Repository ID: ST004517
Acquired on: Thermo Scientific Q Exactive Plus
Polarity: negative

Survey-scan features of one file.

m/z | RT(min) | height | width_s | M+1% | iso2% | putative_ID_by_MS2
158.9786 | 0.65 | 4.8e7 | 6 | 2 | 14 |
386.9395 | 0.65 | 1.0e7 | 5 | 42 | 38 |
114.9886 | 0.65 | 4.1e6 | 5 | - | - |
130.9837 | 0.65 | 3.7e6 | 6 | 12 | - |
500.9199 | 0.65 | 2.9e6 | 4 | 53 | 55 |
289.9492 | 0.65 | 1.1e6 | 3 | 27 | 30 |
159.9794 | 0.66 | 5.4e6 | 6 | 15 | 4 |
244.9642 | 0.66 | 1.6e6 | 6 | - | - |
174.9561 | 0.67 | 5.4e7 | 5 | 3 | 1 |
288.9366 | 0.67 | 4.7e7 | 5 | 14 | 14 |
272.9591 | 0.67 | 4.5e7 | 6 | 27 | 27 |
402.9169 | 0.67 | 2.2e7 | 4 | 30 | 27 |
418.8946 | 0.67 | 2.0e7 | 3 | 18 | 13 |
304.9142 | 0.67 | 2.0e7 | 4 | 6 | 2 |
532.8751 | 0.67 | 1.1e7 | 3 | 33 | 30 |
548.8527 | 0.67 | 7.6e6 | 3 | 22 | 17 |
434.8720 | 0.67 | 6.1e6 | 3 | 6 | - |
516.8974 | 0.67 | 6.0e6 | 5 | 47 | 44 |
146.9613 | 0.67 | 3.3e6 | 5 | - | - |
662.8327 | 0.67 | 2.3e6 | 3 | 50 | 37 |
678.8105 | 0.67 | 1.9e6 | 3 | - | - |
564.8300 | 0.67 | 1.8e6 | 3 | - | - |
792.8142 | 0.67 | 1.6e6 | 3 | 45 | 46 |
776.8358 | 0.67 | 1.5e6 | 3 | 76 | 64 |
646.8552 | 0.67 | 1.4e6 | 4 | - | - |
618.8603 | 0.67 | 1.4e6 | 4 | 42 | 49 |
178.9491 | 0.67 | 1.3e6 | 5 | - | - |
292.9297 | 0.67 | 1.1e6 | 4 | 13 | 10 |
504.8803 | 0.67 | 1.0e6 | 3 | 27 | 29 |
275.0565 | 0.70 | 5.7e6 | 2 | - | - |
261.0765 | 0.70 | 1.1e6 | 2 | - | - |
307.1513 | 0.71 | 2.6e7 | 3 | 13 | 2 | C12H23N2O7-
469.2040 | 0.71 | 1.2e7 | 3 | 19 | - | C18H33N2O12-
145.0983 | 0.71 | 9.9e6 | 3 | 6 | - |
259.0788 | 0.71 | 7.7e6 | 2 | - | - |
226.9662 | 0.71 | 2.1e6 | 2 | - | - |
161.0933 | 0.71 | 1.1e6 | 2 | - | - |
173.1045 | 0.73 | 1.1e7 | 4 | 6 | - | C6H14N4O2 [M-H]-
154.0623 | 0.73 | 1.1e7 | 4 | - | - |
241.0923 | 0.73 | 1.9e6 | 3 | - | - |
394.8889 | 0.73 | 1.2e6 | 2 | - | - |
112.9857 | 0.74 | 1.5e7 | 2 | - | - |
130.9577 | 0.74 | 2.8e6 | 5 | - | - |
104.0354 | 0.75 | 2.0e7 | 2 | - | - |
222.0986 | 0.75 | 3.3e6 | 2 | - | - |
268.1041 | 0.75 | 2.1e6 | 2 | - | - |
215.0082 | 0.75 | 2.0e6 | 5 | - | - |
305.1356 | 0.75 | 1.1e6 | 2 | - | - |
178.0723 | 0.75 | 1.1e6 | 3 | - | - |
317.1469 | 0.75 | 1.0e6 | 5 | 13 | - |
132.0302 | 0.77 | 1.2e8 | 3 | 4 | 1 | C4H6NO4-
145.0620 | 0.77 | 3.2e7 | 2 | 5 | - |
118.0510 | 0.77 | 1.5e7 | 3 | - | - |
131.0463 | 0.77 | 1.4e7 | 3 | - | - |
284.0989 | 0.77 | 3.7e6 | 4 | - | - |
205.9629 | 0.77 | 2.5e6 | 2 | - | - |
295.0010 | 0.77 | 2.1e6 | 2 | - | - |
202.0836 | 0.77 | 1.6e6 | 2 | - | - |
114.0197 | 0.77 | 1.5e6 | 2 | - | - |
127.0514 | 0.77 | 1.5e6 | 2 | - | - |
260.0723 | 0.77 | 1.3e6 | 4 | - | - |
317.0548 | 0.77 | 1.2e6 | 5 | - | - |
161.0569 | 0.77 | 1.1e6 | 3 | - | - |
232.0940 | 0.77 | 1.1e6 | 3 | - | - |
239.0168 | 0.77 | 1.0e6 | 5 | - | - |
146.0459 | 0.78 | 2.0e8 | 2 | 5 | 1 | C5H8NO4-
124.0074 | 0.78 | 4.4e7 | 3 | - | - |
155.0021 | 0.78 | 2.0e7 | 2 | 3 | 4 |
259.0131 | 0.78 | 1.9e7 | 4 | 5 | 4 | C6H11O9S-
128.0354 | 0.78 | 1.4e7 | 3 | 4 | - |
102.0561 | 0.78 | 1.4e7 | 3 | 3 | - |
174.0885 | 0.78 | 1.2e7 | 3 | - | - |
131.0827 | 0.78 | 7.7e6 | 3 | - | - |
154.0180 | 0.78 | 5.4e6 | 3 | - | - |
219.9785 | 0.78 | 3.8e6 | 2 | - | - |
108.9019 | 0.78 | 2.6e6 | 3 | - | - |
175.0725 | 0.78 | 2.5e6 | 3 | - | - |
304.0709 | 0.78 | 2.3e6 | 3 | - | - |
110.8989 | 0.78 | 2.1e6 | 3 | - | - |
126.0032 | 0.78 | 2.0e6 | 3 | - | - |
331.0551 | 0.78 | 2.0e6 | 2 | - | - |
205.0832 | 0.78 | 2.0e6 | 3 | - | - |
176.0566 | 0.78 | 1.9e6 | 4 | - | - |
197.9401 | 0.78 | 1.9e6 | 3 | - | - |
253.0566 | 0.78 | 1.9e6 | 4 | - | - |
294.0834 | 0.78 | 1.9e6 | 5 | - | - |
701.1914 | 0.78 | 1.8e6 | 2 | 27 | - |
221.9755 | 0.78 | 1.6e6 | 2 | - | - |
247.0589 | 0.78 | 1.5e6 | 2 | - | - |
260.0889 | 0.78 | 1.4e6 | 4 | - | - |
293.0992 | 0.78 | 1.4e6 | 4 | - | - |
204.0047 | 0.78 | 1.3e6 | 2 | - | - |
217.0476 | 0.78 | 1.2e6 | 3 | - | - |
466.1236 | 0.78 | 1.1e6 | 3 | - | - |
168.9813 | 0.78 | 9.9e5 | 3 | - | - |
215.0330 | 0.79 | 2.2e8 | 3 | 7 | 34 |
225.0618 | 0.79 | 2.7e7 | 5 | 7 | - |
195.0511 | 0.79 | 2.7e7 | 3 | 6 | 1 |
124.9914 | 0.79 | 1.6e7 | 3 | - | - |
167.0133 | 0.79 | 9.1e6 | 4 | - | - | C3H7N2O4S-
377.0857 | 0.79 | 7.4e6 | 3 | 15 | 29 |
207.0512 | 0.79 | 7.2e6 | 3 | 6 | - | C7H11O7-
227.1152 | 0.79 | 4.8e6 | 3 | - | - |
326.1094 | 0.79 | 4.7e6 | 3 | - | - |
219.0988 | 0.79 | 4.2e6 | 3 | - | - | C8H15N2O5-
233.0781 | 0.79 | 3.7e6 | 3 | - | - |
113.0244 | 0.79 | 3.5e6 | 5 | - | - |
170.9971 | 0.79 | 2.6e6 | 3 | - | - |
275.0543 | 0.79 | 2.4e6 | 3 | - | - |
488.1625 | 0.79 | 2.2e6 | 3 | - | - |
245.0435 | 0.79 | 2.1e6 | 3 | - | - |
245.1256 | 0.79 | 2.0e6 | 3 | - | - |
143.0350 | 0.79 | 1.7e6 | 7 | - | - |
196.0287 | 0.79 | 1.7e6 | 4 | - | - |
332.1465 | 0.79 | 1.7e6 | 4 | - | - |
239.0775 | 0.79 | 1.6e6 | 3 | - | - |
327.0935 | 0.79 | 1.6e6 | 7 | - | - |
357.1042 | 0.79 | 1.3e6 | 5 | - | - |
190.0722 | 0.79 | 1.3e6 | 5 | - | - |
299.1363 | 0.79 | 1.2e6 | 4 | - | - |
539.1385 | 0.79 | 1.2e6 | 3 | - | - |
257.0549 | 0.79 | 1.2e6 | 3 | - | - |
274.1048 | 0.79 | 1.2e6 | 4 | - | - |
139.0071 | 0.80 | 4.0e7 | 3 | 3 | 4 |
308.0989 | 0.80 | 1.8e7 | 3 | 11 | - | C11H18NO9-
193.0355 | 0.80 | 1.7e7 | 4 | 5 | - |
418.1124 | 0.80 | 8.6e6 | 5 | 17 | 31 |
96.9601 | 0.80 | 7.7e6 | 15 | - | - |
166.0439 | 0.80 | 6.3e6 | 3 | - | - |
386.1307 | 0.80 | 5.3e6 | 3 | - | - |
462.0926 | 0.80 | 4.5e6 | 3 | 14 | - |
161.0457 | 0.80 | 4.0e6 | 11 | 8 | - |
203.0676 | 0.80 | 3.8e6 | 5 | - | - |
223.0461 | 0.80 | 3.8e6 | 4 | - | - |
351.0572 | 0.80 | 3.2e6 | 3 | - | - |
345.1046 | 0.80 | 3.0e6 | 3 | - | - |
387.1148 | 0.80 | 2.9e6 | 5 | 14 | - |
529.1890 | 0.80 | 2.3e6 | 5 | 20 | - |
325.1255 | 0.80 | 2.2e6 | 5 | - | - |
300.0396 | 0.80 | 2.2e6 | 4 | - | - |
94.9808 | 0.80 | 1.6e6 | 3 | - | - |
341.1093 | 0.80 | 1.2e6 | 5 | - | - |
507.1503 | 0.80 | 1.2e6 | 3 | - | - |
131.0351 | 0.80 | 1.0e6 | 8 | - | - |
549.1675 | 0.80 | 9.9e5 | 5 | - | - |
179.0562 | 0.82 | 7.2e7 | 5 | 6 | 1 |
256.0596 | 0.82 | 3.1e7 | 3 | 8 | 30 |
135.0301 | 0.82 | 2.3e7 | 3 | 4 | 6 | C4H7O5-
283.0785 | 0.82 | 1.3e7 | 2 | - | - |
428.1410 | 0.82 | 7.8e6 | 3 | 16 | - |
172.0075 | 0.82 | 4.5e6 | 2 | - | - |
400.1462 | 0.82 | 3.7e6 | 2 | - | - |
242.0520 | 0.82 | 3.4e6 | 3 | - | - |
356.1201 | 0.82 | 3.3e6 | 3 | - | - |
445.1314 | 0.82 | 3.0e6 | 4 | - | - |
367.1361 | 0.82 | 2.3e6 | 3 | - | - |
247.0938 | 0.82 | 2.2e6 | 3 | - | - |
805.2494 | 0.82 | 1.6e6 | 3 | 31 | - |
359.1199 | 0.82 | 1.4e6 | 3 | - | - |
185.0224 | 0.82 | 1.3e6 | 4 | - | - |
515.1733 | 0.82 | 1.3e6 | 3 | 20 | - |
339.1411 | 0.82 | 1.3e6 | 5 | - | - |
353.1204 | 0.82 | 1.1e6 | 4 | - | - |
266.0884 | 0.83 | 8.2e6 | 4 | 9 | - | C9H16NO8-
209.0668 | 0.83 | 4.5e6 | 4 | 7 | - | C7H13O7-
220.0828 | 0.83 | 3.5e6 | 4 | - | - | C8H14NO6-
275.0888 | 0.83 | 2.7e6 | 3 | - | - |
217.0831 | 0.83 | 2.0e6 | 3 | - | - |
235.0461 | 0.83 | 1.9e6 | 3 | - | - |
258.0749 | 0.83 | 1.8e6 | 4 | - | - |
189.0634 | 0.83 | 1.6e6 | 3 | - | - |
398.1305 | 0.83 | 1.4e6 | 3 | - | - |
262.0570 | 0.83 | 1.4e6 | 3 | - | - |
395.1308 | 0.83 | 1.3e6 | 4 | - | - |
354.1046 | 0.83 | 1.2e6 | 3 | - | - |
370.1367 | 0.83 | 1.2e6 | 5 | - | - |
191.0198 | 0.84 | 1.1e8 | 2 | 6 | - | Citric acid, C6H8O7 [M-H]-
133.0143 | 0.84 | 7.4e7 | 2 | 4 | - |
111.0200 | 0.84 | 2.6e7 | 3 | - | - |
202.0723 | 0.84 | 2.1e7 | 3 | 8 | - | C8H12NO5-
149.0456 | 0.84 | 1.4e7 | 3 | 4 | - |
151.0262 | 0.84 | 9.7e6 | 2 | - | - |
174.0409 | 0.84 | 8.3e6 | 4 | 5 | - |
177.0406 | 0.84 | 7.2e6 | 5 | 6 | - |
290.0883 | 0.84 | 7.2e6 | 3 | - | - | C11H16NO8-
289.0680 | 0.84 | 6.9e6 | 2 | 22 | - |
115.0037 | 0.84 | 5.0e6 | 2 | - | - |
119.0350 | 0.84 | 4.6e6 | 8 | - | - |
189.0519 | 0.84 | 4.2e6 | 2 | - | - |
163.0613 | 0.84 | 3.8e6 | 3 | - | - |
643.1728 | 0.84 | 3.4e6 | 5 | 27 | - |
243.0624 | 0.84 | 3.1e6 | 3 | - | - |
205.0355 | 0.84 | 3.0e6 | 3 | - | - | C7H9O7-
190.0359 | 0.84 | 3.0e6 | 5 | - | - |
237.0617 | 0.84 | 2.6e6 | 4 | - | - |
251.0778 | 0.84 | 2.5e6 | 4 | - | - |
319.1148 | 0.84 | 2.2e6 | 3 | - | - |
156.0133 | 0.84 | 2.2e6 | 2 | - | - |
221.0668 | 0.84 | 2.1e6 | 3 | - | - |
166.0180 | 0.84 | 2.1e6 | 2 | - | - |
